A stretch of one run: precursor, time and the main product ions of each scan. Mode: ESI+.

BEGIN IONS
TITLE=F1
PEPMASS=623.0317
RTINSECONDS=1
540.004 100
623.031 97
477.985 39
558.015 32
393.964 24
475.989 24
455.982 22
413.970 16
415.966 15
331.944 14
351.951 10
541.006 10
289.932 8
457.978 7
329.947 5
290.915 5
269.923 5
478.983 5
END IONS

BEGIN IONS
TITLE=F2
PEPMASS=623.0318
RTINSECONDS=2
540.004 100
623.031 94
477.986 38
558.015 33
393.964 25
475.990 23
455.983 21
413.971 16
415.966 14
331.944 13
351.951 10
541.006 10
289.931 9
457.978 7
269.924 6
353.947 6
290.916 5
125.966 5
END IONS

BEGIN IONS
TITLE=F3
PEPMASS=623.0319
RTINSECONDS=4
540.004 100
623.032 98
477.985 38
558.015 34
475.989 25
393.964 24
455.982 20
413.971 16
415.966 15
331.944 14
351.951 11
541.006 10
289.931 8
457.978 6
353.946 5
287.935 5
373.955 5
290.915 5
END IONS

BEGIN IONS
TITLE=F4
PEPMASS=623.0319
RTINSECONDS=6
540.004 100
623.031 98
477.985 38
558.015 32
393.963 26
475.989 23
455.982 20
413.970 16
415.966 15
331.944 13
541.005 10
351.951 10
289.930 8
457.979 7
290.916 5
373.956 5
269.923 5
287.935 5
END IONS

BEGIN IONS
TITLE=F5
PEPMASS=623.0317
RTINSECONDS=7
623.031 100
540.004 99
477.985 39
558.015 36
393.963 27
475.990 25
455.982 22
413.970 17
331.944 15
415.966 14
541.006 10
351.951 10
289.931 9
457.978 7
290.915 5
478.985 5
395.959 5
125.965 5
END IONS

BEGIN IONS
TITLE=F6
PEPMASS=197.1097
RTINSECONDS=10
132.933 100
98.947 91
150.945 83
154.051 83
116.959 39
98.031 38
142.930 35
124.086 34
70.033 27
197.107 24
124.993 22
153.044 19
72.904 15
141.113 14
168.958 14
134.971 14
137.045 13
100.049 12
END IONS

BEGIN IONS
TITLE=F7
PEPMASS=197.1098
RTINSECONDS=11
132.934 100
150.945 92
98.946 88
154.051 43
70.032 40
72.905 37
124.087 34
116.960 25
169.111 21
155.952 20
197.109 19
70.925 19
142.929 18
114.920 17
111.958 17
98.032 16
124.993 13
153.044 12
END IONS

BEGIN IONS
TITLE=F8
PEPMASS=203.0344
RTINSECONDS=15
130.977 100
92.991 58
148.988 49
112.963 30
83.983 22
167.001 19
84.051 17
70.031 14
121.007 13
112.000 13
110.948 11
91.982 9
191.002 8
116.956 8
86.029 8
155.060 8
98.991 7
100.961 7
END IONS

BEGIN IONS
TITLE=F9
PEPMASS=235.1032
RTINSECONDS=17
110.044 100
235.103 41
162.081 20
82.021 9
217.091 8
121.012 6
207.106 6
70.032 6
154.051 6
83.029 5
93.015 5
81.013 5
166.040 5
149.047 4
END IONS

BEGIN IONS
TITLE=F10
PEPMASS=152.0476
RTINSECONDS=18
134.035 100
106.038 19
80.018 15
135.005 11
135.037 11
77.007 9
124.049 9
94.035 7
110.009 7
79.023 6
123.044 6
125.054 5
108.018 5
91.017 5
81.026 5
137.021 4
95.041 4
END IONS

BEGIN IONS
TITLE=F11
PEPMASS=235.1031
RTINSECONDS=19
110.044 100
235.103 37
162.081 16
82.021 9
217.091 7
93.015 7
154.051 7
207.106 6
83.029 6
70.032 5
111.046 5
166.040 4
121.013 4
END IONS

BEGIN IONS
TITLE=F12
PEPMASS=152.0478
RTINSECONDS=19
134.035 100
106.036 22
80.017 18
94.036 15
77.007 13
81.027 13
135.038 11
107.044 9
91.012 8
124.049 8
79.022 7
95.020 7
122.031 7
108.016 7
152.045 7
123.043 6
135.005 6
110.007 5
END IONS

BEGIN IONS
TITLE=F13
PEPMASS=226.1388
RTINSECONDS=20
125.045 100
209.111 74
154.051 57
181.113 17
70.032 17
84.050 12
153.043 10
112.048 8
210.114 7
126.049 6
136.088 5
98.031 5
END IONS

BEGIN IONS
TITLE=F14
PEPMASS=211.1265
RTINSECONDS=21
125.045 100
154.051 55
70.032 35
138.104 27
153.044 21
98.031 21
211.128 16
167.096 11
84.051 11
195.058 10
183.128 10
155.053 9
86.065 9
114.064 8
209.111 7
195.097 7
126.048 6
155.131 4
END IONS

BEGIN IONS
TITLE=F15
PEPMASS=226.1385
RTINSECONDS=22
125.045 100
209.110 66
154.051 63
70.032 20
84.050 19
181.113 16
153.043 10
112.048 8
210.113 8
126.049 7
98.031 6
136.088 5
226.138 5
155.055 4
END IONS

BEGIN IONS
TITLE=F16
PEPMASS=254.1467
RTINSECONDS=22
195.094 100
167.096 76
125.045 34
194.110 31
98.031 23
196.097 10
254.147 10
166.112 10
168.100 7
122.070 7
70.032 6
97.047 4
END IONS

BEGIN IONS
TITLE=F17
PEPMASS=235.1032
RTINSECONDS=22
110.044 100
235.103 34
162.080 16
70.032 9
83.029 8
93.015 8
166.039 7
207.107 6
132.933 6
98.947 6
111.046 6
82.022 6
217.091 6
81.013 5
121.011 5
154.051 5
84.050 5
150.946 5
END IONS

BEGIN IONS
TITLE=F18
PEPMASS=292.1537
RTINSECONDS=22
136.051 100
107.021 90
275.126 83
247.130 36
146.036 32
202.104 32
169.076 28
84.050 27
85.008 23
112.048 23
163.065 16
119.022 16
113.007 14
276.128 14
292.155 13
135.042 12
191.062 10
141.078 10
END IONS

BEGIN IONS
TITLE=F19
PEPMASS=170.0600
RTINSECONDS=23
134.035 100
152.048 14
124.048 13
135.037 7
106.037 7
96.052 5
END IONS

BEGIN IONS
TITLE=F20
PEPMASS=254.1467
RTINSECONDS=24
195.094 100
167.096 47
125.045 27
98.031 14
194.109 12
196.097 9
254.146 7
122.070 4
END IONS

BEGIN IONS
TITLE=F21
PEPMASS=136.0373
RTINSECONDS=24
119.008 100
136.037 36
91.994 20
120.009 8
109.021 5
END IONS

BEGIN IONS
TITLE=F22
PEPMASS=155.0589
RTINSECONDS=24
155.058 100
70.032 86
82.034 58
127.060 37
72.905 27
85.010 24
99.062 16
132.932 13
150.946 11
108.053 11
153.041 8
142.930 8
70.924 7
113.005 7
70.907 6
114.920 5
90.918 5
END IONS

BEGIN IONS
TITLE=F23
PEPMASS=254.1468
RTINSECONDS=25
195.094 100
167.097 35
125.045 25
98.031 12
196.097 10
254.146 6
194.110 6
END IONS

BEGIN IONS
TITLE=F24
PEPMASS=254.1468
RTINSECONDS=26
195.094 100
167.097 35
125.045 26
98.031 13
196.097 9
254.146 6
194.110 6
70.032 4
END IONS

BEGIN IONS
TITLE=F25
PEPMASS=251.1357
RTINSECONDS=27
195.094 100
110.044 51
167.096 31
125.046 22
130.976 16
178.114 14
98.031 10
251.135 8
148.989 7
194.110 5
95.031 4
93.015 4
END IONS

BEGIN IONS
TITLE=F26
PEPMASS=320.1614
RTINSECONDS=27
261.109 100
233.112 60
216.084 27
320.159 22
136.050 21
262.112 20
98.031 19
155.060 14
134.035 12
188.087 11
175.096 10
107.022 10
146.036 7
112.060 6
191.062 6
70.032 6
127.060 5
260.124 5
END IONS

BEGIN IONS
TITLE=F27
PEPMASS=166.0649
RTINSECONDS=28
103.026 100
120.055 93
91.024 12
121.058 10
104.029 9
93.040 8
77.007 6
79.022 6
END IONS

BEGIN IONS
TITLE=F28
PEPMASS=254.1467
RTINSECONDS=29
195.094 100
167.096 35
125.045 24
98.031 14
196.097 11
169.112 8
197.109 8
254.148 7
194.110 5
END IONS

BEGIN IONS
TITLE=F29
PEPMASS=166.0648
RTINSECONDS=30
103.026 100
120.054 94
91.024 12
93.040 10
104.029 10
121.058 10
79.023 7
77.006 6
END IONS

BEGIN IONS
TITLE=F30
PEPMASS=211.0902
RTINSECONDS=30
211.090 100
114.028 80
98.031 78
70.032 38
86.030 29
154.051 25
138.104 10
68.017 8
86.066 7
114.063 6
183.127 5
99.034 5
153.043 5
167.097 4
84.049 4
155.133 3
115.030 3
END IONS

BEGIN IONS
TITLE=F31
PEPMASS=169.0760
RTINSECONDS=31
70.032 100
169.076 42
98.031 29
72.012 17
96.052 16
134.036 12
104.029 11
121.057 7
124.049 7
141.078 7
152.049 5
71.035 5
68.016 5
125.081 4
END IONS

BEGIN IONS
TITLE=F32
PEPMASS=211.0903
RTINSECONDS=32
114.028 100
98.031 96
211.090 94
86.029 45
70.032 43
154.051 43
138.103 32
114.063 14
153.043 12
183.129 11
130.977 11
168.034 10
86.068 8
84.014 8
84.050 7
99.036 7
139.105 6
209.110 6
END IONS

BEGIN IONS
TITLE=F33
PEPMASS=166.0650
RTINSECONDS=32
120.055 100
103.025 74
70.032 17
91.024 12
98.031 11
123.064 8
93.041 8
121.057 6
77.006 6
104.030 5
124.053 5
END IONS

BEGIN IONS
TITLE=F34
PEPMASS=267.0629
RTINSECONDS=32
136.037 100
98.946 21
116.959 13
107.022 8
150.946 8
110.043 7
132.934 7
130.975 6
176.035 5
134.971 5
119.008 5
148.990 5
162.994 5
203.062 5
113.043 4
164.963 4
267.063 4
END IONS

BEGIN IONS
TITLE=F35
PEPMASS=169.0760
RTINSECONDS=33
70.032 100
169.075 37
98.031 32
96.052 23
72.012 21
134.036 17
167.060 7
124.049 6
71.034 6
152.048 6
115.027 5
END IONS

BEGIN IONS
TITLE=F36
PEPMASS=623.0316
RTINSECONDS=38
540.004 100
623.031 99
477.985 40
558.014 34
393.963 24
475.990 23
455.982 21
413.970 15
331.943 14
415.967 13
541.007 10
351.951 10
289.931 9
457.979 7
269.923 6
353.946 5
290.915 5
333.940 5
END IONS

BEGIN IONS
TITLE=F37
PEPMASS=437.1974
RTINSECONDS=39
203.084 100
136.051 93
207.095 26
70.032 20
204.088 12
137.055 9
END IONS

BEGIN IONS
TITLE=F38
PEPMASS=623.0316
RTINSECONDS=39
623.031 100
540.003 99
477.985 39
558.014 35
393.964 27
475.989 25
455.983 20
413.970 16
331.945 16
415.966 15
541.006 13
351.950 11
289.931 8
457.978 7
269.923 6
287.936 5
290.915 5
329.948 5
END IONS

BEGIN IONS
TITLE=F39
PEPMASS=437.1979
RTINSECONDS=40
203.084 100
136.051 97
207.095 20
70.032 18
204.087 12
137.054 11
212.121 7
127.061 6
115.060 5
155.059 5
208.096 4
235.092 4
269.149 4
END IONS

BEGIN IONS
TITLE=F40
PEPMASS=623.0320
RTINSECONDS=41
540.004 100
623.031 99
477.985 37
558.015 32
393.963 24
475.989 24
455.983 22
413.970 17
415.966 14
331.944 12
541.006 12
351.950 10
289.931 9
457.979 7
269.924 6
290.916 6
353.947 5
291.926 5
END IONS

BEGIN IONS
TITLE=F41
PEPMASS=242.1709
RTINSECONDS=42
141.078 100
225.143 75
113.080 66
152.120 56
197.146 51
84.050 42
98.947 41
112.048 32
86.065 25
113.007 23
85.009 23
170.084 19
114.015 14
169.074 14
226.146 13
116.959 13
180.118 11
142.082 10
END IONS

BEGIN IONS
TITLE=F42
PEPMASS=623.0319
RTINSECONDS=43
540.004 100
623.031 95
477.985 37
558.015 32
475.989 25
393.963 23
455.982 21
413.971 15
331.944 14
415.966 13
541.006 11
351.950 9
289.931 7
457.979 7
269.924 6
290.915 5
353.947 5
395.960 5
END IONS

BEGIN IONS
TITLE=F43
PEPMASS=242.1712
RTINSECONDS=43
141.078 100
225.143 69
113.080 64
152.121 46
197.146 36
84.049 35
98.946 30
112.048 27
86.065 20
113.008 17
170.082 15
114.015 12
169.076 11
180.117 9
116.959 9
85.008 8
226.147 8
153.124 8
END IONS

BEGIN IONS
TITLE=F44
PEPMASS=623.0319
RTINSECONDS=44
540.004 100
623.031 97
477.984 40
558.015 34
393.964 27
475.989 25
455.983 19
413.970 15
415.967 14
331.944 14
541.006 12
351.951 9
289.931 8
457.980 7
290.915 6
125.966 5
287.934 5
333.939 5
END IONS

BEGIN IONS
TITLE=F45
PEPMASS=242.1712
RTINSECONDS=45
141.078 100
225.143 93
113.080 87
152.120 68
197.145 62
98.946 62
84.050 51
86.066 28
170.085 26
112.048 23
116.958 21
113.008 21
85.009 16
142.081 11
226.144 9
134.972 8
169.077 8
129.076 7
END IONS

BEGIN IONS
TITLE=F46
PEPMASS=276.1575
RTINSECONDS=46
120.055 100
91.024 73
175.066 56
259.130 47
186.107 30
84.049 29
231.132 26
112.048 23
113.007 22
98.946 19
130.039 15
168.069 12
116.959 12
176.069 10
147.069 10
203.064 9
121.058 8
260.131 8
END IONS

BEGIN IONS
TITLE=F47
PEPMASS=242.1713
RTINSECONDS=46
141.078 100
98.946 78
113.080 62
225.143 57
84.050 41
152.121 34
197.146 33
116.959 29
86.065 28
170.084 23
113.007 18
112.049 17
134.973 16
114.015 14
85.009 13
180.118 11
226.146 10
169.075 10
END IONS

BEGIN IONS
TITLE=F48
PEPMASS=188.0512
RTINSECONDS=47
118.038 100
143.049 82
115.027 52
142.041 29
91.024 27
144.055 24
117.031 24
146.037 22
116.032 10
119.042 9
170.039 8
END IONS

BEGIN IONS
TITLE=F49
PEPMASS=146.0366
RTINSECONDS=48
91.025 100
117.031 85
118.037 73
143.048 45
144.055 38
115.027 32
116.032 14
92.027 13
142.041 11
89.008 10
65.005 8
128.025 8
90.016 7
119.044 6
129.029 5
END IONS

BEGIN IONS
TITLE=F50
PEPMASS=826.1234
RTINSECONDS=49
622.029 100
188.051 37
623.032 15
205.079 12
189.054 5
END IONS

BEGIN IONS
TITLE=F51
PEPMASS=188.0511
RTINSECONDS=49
118.038 100
143.049 83
115.027 54
142.041 29
91.024 29
117.031 27
144.056 23
146.036 22
116.033 9
119.042 9
170.039 7
END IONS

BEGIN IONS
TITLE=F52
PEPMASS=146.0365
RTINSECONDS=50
117.031 100
91.025 94
118.038 58
144.055 42
143.048 41
115.027 30
116.031 14
92.026 14
89.008 11
90.015 9
127.028 6
129.033 6
119.043 5
146.034 5
END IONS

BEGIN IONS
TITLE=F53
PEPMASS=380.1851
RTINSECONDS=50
110.044 100
156.054 90
197.109 17
380.183 10
86.066 9
111.046 5
157.057 5
END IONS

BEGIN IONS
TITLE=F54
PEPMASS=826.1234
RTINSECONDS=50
622.029 100
188.051 35
623.031 16
205.079 13
189.054 5
END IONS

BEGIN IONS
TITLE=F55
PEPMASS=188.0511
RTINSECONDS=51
118.038 100
143.049 81
115.027 51
91.024 28
144.055 26
142.041 26
117.031 23
146.037 21
119.041 11
170.038 9
116.033 9
END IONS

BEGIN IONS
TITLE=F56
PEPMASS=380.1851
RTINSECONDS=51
156.055 100
110.044 87
197.110 20
380.184 13
86.066 9
84.013 7
95.030 5
129.042 4
END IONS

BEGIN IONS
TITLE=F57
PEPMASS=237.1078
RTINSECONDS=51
120.054 100
103.026 15
98.946 15
166.064 7
121.057 6
END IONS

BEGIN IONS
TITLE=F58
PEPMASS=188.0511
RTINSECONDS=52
118.038 100
143.049 79
115.027 48
91.024 31
142.041 28
117.031 25
144.056 23
146.037 19
170.039 9
119.042 8
116.032 8
END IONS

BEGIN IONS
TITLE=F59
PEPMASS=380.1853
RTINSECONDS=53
156.054 100
110.044 92
197.108 22
86.066 12
380.181 9
111.049 6
129.042 5
269.147 5
157.060 5
84.013 5
END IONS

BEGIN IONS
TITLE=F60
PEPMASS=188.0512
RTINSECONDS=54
118.038 100
143.049 67
115.027 43
91.024 32
117.031 31
142.042 30
144.056 26
146.036 18
98.946 15
116.033 9
170.038 9
119.043 9
130.976 5
155.038 4
END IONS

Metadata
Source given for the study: Skin microbe isolates
Acquired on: impact HD
Sample: material: culture extract of skin isolate; setting: human skin isolate; medium: TSB; extract: SPE HLB, 100% MeOH elution
Title: Human Skin Microbiome Isolates
MassIVE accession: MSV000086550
